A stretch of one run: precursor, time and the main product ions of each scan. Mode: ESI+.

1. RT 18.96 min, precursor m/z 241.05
132.977	12
135.127	6
137.086	11
157.082	10
158.071	5
185.197	59
199.096	100
211.086	17
211.760	47
212.910	71
222.986	48
239.121	30

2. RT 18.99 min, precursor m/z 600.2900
211.153	40
286.356	16
371.034	20
377.420	17
397.676	16
407.088	22
430.870	47
434.868	44
449.503	17
451.043	81
491.038	18
497.754	16
501.371	16
506.960	25
507.769	25
519.098	34
531.172	16
541.103	30
554.717	31
555.373	73
556.301	100
557.332	32
558.338	21
562.977	24
564.255	59
567.521	18
581.475	45
582.344	31

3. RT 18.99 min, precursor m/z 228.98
93.050	7
105.145	17
145.183	22
148.899	7
151.020	100
171.121	13
174.965	9
183.178	10
185.166	13
186.122	11
187.176	26
211.049	22
212.999	13
214.034	12

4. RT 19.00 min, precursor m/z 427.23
170.013	9
245.294	11
277.067	12
278.914	11
281.238	51
290.996	11
298.284	12
301.113	35
312.862	10
315.208	29
328.880	21
329.703	100
347.162	24
363.288	16
367.664	25
381.192	32
384.655	11
390.083	17
391.110	31
393.345	10
397.221	16
398.465	15
400.264	9
409.208	62
413.406	54
415.912	21
423.397	8
425.263	9

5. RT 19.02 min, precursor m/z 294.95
91.066	19
130.933	5
133.116	6
152.865	12
158.909	100
180.792	8
210.963	13
224.128	14
225.789	6
226.853	37
228.054	7
232.291	6
233.270	15
236.102	7
249.009	5
255.878	6
264.150	50
266.260	11
271.710	7
276.037	36
277.121	24

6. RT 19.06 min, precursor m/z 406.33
348.206	18
369.664	12
370.323	100

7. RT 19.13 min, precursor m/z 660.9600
543.129	6
555.163	14
556.177	5
560.889	5
574.111	100
600.630	8
601.336	23
602.476	7
614.278	7
625.303	7
627.197	7
627.871	75
628.916	33
629.598	4
632.949	36
642.529	9

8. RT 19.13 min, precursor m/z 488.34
230.085	20
323.178	14
390.034	100
391.082	40
392.392	9
451.195	6
452.033	5
455.104	23
456.195	10

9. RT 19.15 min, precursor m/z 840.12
384.966	5
397.144	20
404.386	7
443.742	19
481.587	14
482.267	9
543.250	7
570.738	36
572.421	7
583.355	18
597.573	14
603.212	7
605.875	10
677.787	11
680.147	7
693.509	6
703.851	6
707.210	6
723.886	7
725.313	8
757.161	6
765.189	12
778.981	28
780.170	12
781.774	16
803.057	13
821.656	100
822.403	31

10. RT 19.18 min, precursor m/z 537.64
166.176	12
168.811	12
220.966	16
236.910	23
296.357	14
309.304	11
323.073	10
375.144	16
403.472	23
405.489	9
408.172	17
415.097	22
435.183	19
436.915	11
457.117	19
466.503	9
477.051	100
478.679	21
493.445	21
494.394	30
499.040	19
499.913	22
501.343	44
504.956	28
518.524	31
519.614	34
521.951	15
535.096	10

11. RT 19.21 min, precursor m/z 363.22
150.984	25
168.951	24
231.979	40
266.085	100

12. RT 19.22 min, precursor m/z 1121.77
451.158	9
529.494	28
561.243	10
575.051	11
724.324	7
801.232	5
902.197	20
918.504	87
961.265	6
975.225	30
988.800	16
990.706	98
991.767	16
1010.160	63
1029.438	20
1060.364	20
1064.191	59
1066.906	98
1075.647	26
1078.514	75
1082.566	61
1083.427	72
1085.218	53
1085.837	25
1102.420	7
1103.196	100

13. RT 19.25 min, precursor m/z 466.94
207.946	16
209.107	12
258.755	9
260.150	6
356.182	6
368.398	25
369.149	22
370.047	5
381.040	4
398.376	20
403.752	7
406.393	4
413.276	7
421.284	10
424.400	15
428.395	5
447.498	8
448.135	100
449.149	22
451.057	30
452.186	26
452.980	11

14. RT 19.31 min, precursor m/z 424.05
169.117	6
186.018	6
308.732	5
343.244	5
360.400	6
387.255	5
391.179	6
391.942	100

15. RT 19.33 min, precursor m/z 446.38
166.050	9
189.093	4
200.242	5
213.890	5
223.865	9
236.091	10
248.860	5
250.055	9
268.215	6
278.916	11
317.282	14
334.366	9
344.754	6
353.913	4
373.314	6
384.334	18
386.431	6
404.652	5
410.136	82
413.917	9
416.236	8
417.398	16
420.265	6
427.994	100
428.959	22
430.940	24
444.295	19

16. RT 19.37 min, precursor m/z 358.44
105.954	5
191.006	5
340.268	100

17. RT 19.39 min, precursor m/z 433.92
144.016	14
156.115	28
202.059	21
231.996	38
275.954	19
290.161	38
299.335	13
304.244	20
317.319	22
336.217	48
339.893	13
359.176	38
368.944	16
375.723	18
378.321	49
380.706	21
390.318	26
390.940	18
397.468	40
405.314	58
406.364	43
407.444	26
415.354	100
416.383	16
417.342	17
418.276	58
419.127	50
430.160	18

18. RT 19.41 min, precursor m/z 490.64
160.119	85
242.782	15
255.207	48
260.240	14
369.326	24
380.209	13
384.463	13
391.963	36
392.957	50
418.296	15
419.456	31
421.250	76
429.516	20
430.330	13
431.163	77
446.306	18
447.240	46
453.904	27
458.141	31
462.394	71
463.379	49
471.805	27
472.432	14
474.046	27
474.991	53
475.757	25
476.373	100
482.685	19

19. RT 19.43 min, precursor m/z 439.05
194.166	5
221.060	21
305.994	6
313.051	4
319.021	12
323.749	7
326.367	23
335.136	5
341.736	17
342.418	20
346.177	6
353.920	12
367.307	8
378.189	6
399.996	7
402.172	26
403.404	11
406.341	11
410.150	5
412.085	7
420.140	99
421.191	100
422.367	6
424.460	5

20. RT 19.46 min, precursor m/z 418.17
144.979	11
175.219	13
201.071	100
201.766	6
236.149	6
237.152	6
243.029	6
254.120	14
254.878	18
271.315	10
272.133	47
286.310	10
290.041	21
301.816	28
312.215	7
327.838	19
349.325	15
355.743	10
356.396	10
363.662	67
372.347	12
382.138	96
388.765	13
399.131	36
400.025	31
400.703	7
402.144	14
416.499	22

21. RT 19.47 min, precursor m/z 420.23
155.203	8
171.101	10
201.238	41
216.161	6
217.968	10
219.167	10
254.245	7
255.894	12
272.307	9
274.265	15
291.927	7
293.168	100
294.104	12
304.047	15
311.178	5
328.232	5
333.025	13
342.698	7
348.339	11
364.302	8
366.079	24
380.303	5
381.446	5
382.117	24
383.833	18
402.094	7
406.282	4
418.337	10

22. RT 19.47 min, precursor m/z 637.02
371.221	4
464.402	7
465.156	24
492.577	20
510.212	6
510.971	100
590.781	17
598.442	5
608.221	5
618.414	11

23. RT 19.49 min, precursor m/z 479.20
327.193	9
341.245	25
359.096	9
379.038	26
442.194	6
460.455	28
461.141	100

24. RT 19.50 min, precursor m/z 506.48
170.939	30
191.150	11
243.042	40
287.310	27
288.107	17
300.222	18
333.689	15
360.177	13
361.345	14
372.161	13
381.214	100
404.738	15
407.784	20
420.236	28
421.459	29
433.517	31
469.881	19
474.145	19
474.822	19
475.834	42
477.212	17
478.048	34
479.344	25
487.439	14
488.457	47
490.519	47
491.314	44
492.127	31

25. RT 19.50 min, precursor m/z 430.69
154.051	5
265.215	5
311.384	100
333.844	5
362.308	4
401.062	4
416.224	9
420.407	5
429.074	5

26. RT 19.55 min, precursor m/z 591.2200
198.041	6
230.122	14
352.928	10
355.003	5
369.282	4
409.062	5
426.130	6
427.154	24
472.462	8
473.184	79
474.176	27
492.358	11
493.294	39
494.037	100
494.866	6
554.161	6
555.123	6
557.973	6
559.002	25

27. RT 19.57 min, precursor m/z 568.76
192.157	5
208.938	12
344.979	5
361.953	5
413.437	7
423.059	5
430.445	4
469.377	24
470.381	74
471.078	100
476.192	22
485.590	5
488.242	8
504.173	5
508.897	10
509.652	10
510.322	9
522.202	11
524.079	9
525.265	16
533.200	21
535.840	12
536.470	8
537.170	16
538.642	4
541.000	10
550.429	14
558.859	7

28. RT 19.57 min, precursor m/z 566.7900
226.838	28
249.188	11
297.241	24
298.290	14
306.989	15
341.272	17
362.213	17
397.080	19
410.982	13
417.775	16
420.959	15
430.066	17
451.842	14
459.510	13
466.917	36
469.530	24
470.189	17
492.887	13
520.279	18
523.069	24
529.480	20
530.432	31
534.554	13
538.355	31
539.582	22
548.049	100
548.988	38
549.604	21

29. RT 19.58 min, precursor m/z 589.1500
230.067	11
369.181	6
376.214	6
425.285	16
473.144	98
491.383	23
492.128	100
509.205	6
553.130	10
557.049	27

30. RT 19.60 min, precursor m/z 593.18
197.995	11
230.051	19
231.228	5
258.289	9
357.064	4
369.312	4
376.112	9
377.218	8
427.131	4
428.147	14
428.825	10
472.448	5
473.185	50
474.191	87
475.330	13
494.128	36
495.018	98
495.995	100
511.253	8
554.990	10
555.934	7
556.726	4
560.077	24
561.228	20

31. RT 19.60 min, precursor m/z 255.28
95.052	24
109.150	16
121.164	8
135.120	14
149.024	76
205.182	100

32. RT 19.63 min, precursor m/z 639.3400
517.429	5
535.218	23
547.184	7
551.199	6
552.202	20
552.912	4
567.569	10
579.147	38
580.250	4
589.124	6
593.175	6
595.098	11
606.566	6
607.226	41
620.613	42
621.242	100

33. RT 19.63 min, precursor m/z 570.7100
207.771	19
471.280	6
471.895	38
472.778	100
511.342	4
537.838	6
551.922	6

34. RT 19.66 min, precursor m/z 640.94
311.753	5
384.199	6
454.002	5
500.034	9
514.226	7
534.877	6
536.273	29
554.497	6
558.481	6
559.945	5
567.307	9
578.768	10
580.142	18
581.214	10
582.130	9
591.213	5
593.760	5
596.456	12
597.303	6
603.325	8
605.390	9
607.920	54
608.917	8
612.240	7
621.363	14
622.005	100
622.608	39
623.323	32

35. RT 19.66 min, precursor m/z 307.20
91.068	11
108.963	14
116.956	31
119.145	69
120.980	10
131.091	24
133.019	69
145.134	82
147.123	12
157.034	19
159.126	73
161.153	12
169.088	21
183.154	25
185.093	9
199.001	27
211.220	45
213.215	31
215.165	11
225.189	8
233.005	19
235.011	100
249.078	9
251.201	10
253.197	71
265.269	10
271.142	24
289.228	79

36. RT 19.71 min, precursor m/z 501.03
381.042	26
412.755	9
440.539	36
441.164	100

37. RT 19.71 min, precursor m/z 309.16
105.143	25
109.079	12
117.107	51
119.113	81
131.060	29
133.154	53
135.139	19
136.868	9
143.049	30
145.092	73
150.875	20
157.176	40
169.124	19
171.160	37
183.159	40
197.111	35
199.238	40
201.229	10
211.147	28
212.807	19
225.037	25
235.171	10
249.131	28
251.186	19
253.245	66
263.167	19
271.276	11
291.082	100

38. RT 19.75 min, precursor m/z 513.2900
230.037	14
349.325	11
416.034	100
477.259	5
481.123	26

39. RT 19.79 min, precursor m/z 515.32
203.166	5
230.005	27
231.066	11
259.173	5
349.077	5
350.321	12
351.307	16
415.982	22
417.056	91
418.066	100
477.201	5
481.310	5
482.180	22
483.216	27

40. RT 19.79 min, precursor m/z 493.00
207.865	9
208.951	7
333.197	5
340.843	23
359.371	6
393.132	76
394.311	14
395.094	29
460.011	5
474.113	8
475.092	100

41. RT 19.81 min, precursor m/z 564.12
292.905	39
317.172	34
330.683	45
334.827	40
349.673	44
355.948	37
359.206	33
398.441	61
411.801	44
421.058	44
425.057	31
427.874	38
442.128	53
457.068	40
466.229	82
484.889	35
489.545	73
502.968	70
504.285	100
505.306	52
519.434	49
526.846	36
530.877	58
532.405	31
535.460	92
544.728	60
548.039	91
554.747	87

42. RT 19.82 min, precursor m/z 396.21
125.167	8
135.177	4
149.190	9
159.146	18
166.125	75
167.093	17
176.982	43
184.077	100
229.918	14
268.126	12
292.064	8
360.214	63
378.278	5

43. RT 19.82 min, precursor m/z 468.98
151.021	9
166.930	4
168.829	10
170.198	9
178.997	9
184.954	15
244.039	14
263.070	13
269.261	4
284.155	71
344.391	11
351.748	11
370.285	51
371.063	100
372.030	7
380.334	22
381.308	5
384.275	5
395.264	6
408.260	11
422.754	12
426.273	6
431.448	7
439.095	22
450.430	58
456.262	14
466.542	8

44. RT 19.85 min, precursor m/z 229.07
94.091	11
105.039	11
107.884	27
109.093	10
133.050	6
144.867	5
150.951	88
157.196	5
161.004	39
173.186	56
201.244	7
211.108	100
227.101	48

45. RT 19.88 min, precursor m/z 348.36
156.993	9
158.110	29
159.176	37
170.076	69
172.029	100
173.030	7
184.103	26
185.030	4
186.067	6
198.061	7
212.141	27
226.117	34
227.070	59
306.272	8
307.099	8

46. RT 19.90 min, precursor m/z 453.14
228.223	10
270.186	14
313.223	22
324.400	9
328.205	22
330.240	22
335.378	15
347.378	21
393.321	86
408.016	29
412.303	21
417.175	50
421.381	45
425.050	100
425.709	57
434.238	26
435.377	33
437.289	51
438.191	56

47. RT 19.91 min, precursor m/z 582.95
224.283	9
257.935	8
271.236	28
278.825	11
326.910	11
329.252	16
373.734	5
398.307	7
428.094	9
433.878	100
435.193	9
448.841	8
463.289	16
467.452	12
475.196	7
488.441	8
490.045	10
498.799	8
507.151	10
519.141	6
525.167	8
529.246	5
537.855	9
546.809	22
550.427	7
564.292	36
565.390	13
567.813	7

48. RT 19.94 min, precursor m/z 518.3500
157.203	9
203.071	13
204.177	26
204.921	17
215.190	13
261.243	18
320.124	8
321.192	37
322.169	13
348.962	6
356.117	9
360.839	19
368.037	6
382.969	34
401.165	26
429.462	12
445.437	15
447.523	7
458.262	30
458.999	56
462.516	9
476.381	7
482.091	12
499.114	100
500.357	46
503.657	6
504.291	7
508.770	8

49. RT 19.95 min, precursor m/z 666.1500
191.033	9
230.287	7
232.148	22
325.118	26
336.257	8
403.192	9
474.141	5
476.144	5
516.192	75
561.836	5
587.689	5
588.357	7
588.977	8
592.110	26
602.460	13
606.132	22
607.313	6
609.839	6
623.435	5
629.372	5
633.719	5
635.913	5
636.673	17
637.362	9
638.196	8
647.295	24
648.328	100
649.600	7

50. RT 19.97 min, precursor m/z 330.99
215.176	8
226.967	4
231.060	5
235.007	4
252.312	8
256.853	5
278.744	6
281.294	26
283.284	15
310.860	16
312.317	100
313.232	23

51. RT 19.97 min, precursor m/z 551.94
205.250	49
231.893	28
287.303	28
296.820	40
298.999	43
332.358	41
334.242	32
425.684	51
435.223	30
439.222	96
440.383	44
455.097	54
460.211	27
466.869	52
472.941	69
479.242	43
492.220	30
493.824	40
494.926	45
504.919	54
506.960	30
509.415	50
515.153	100
516.339	26
519.922	36
523.989	54
534.825	51
538.483	29

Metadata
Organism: Hyalidium penicilliforme
MS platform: LTQ Advantage Max spectrometer
Study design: Cyanobacterial strains identified as Hyalidium penicilliforme were profiled by mass spectrometry, apparently for molecular networking.
Method: LTQ Advantage Max
Study: Cyanobacteria, Hyalidium penicilliforme
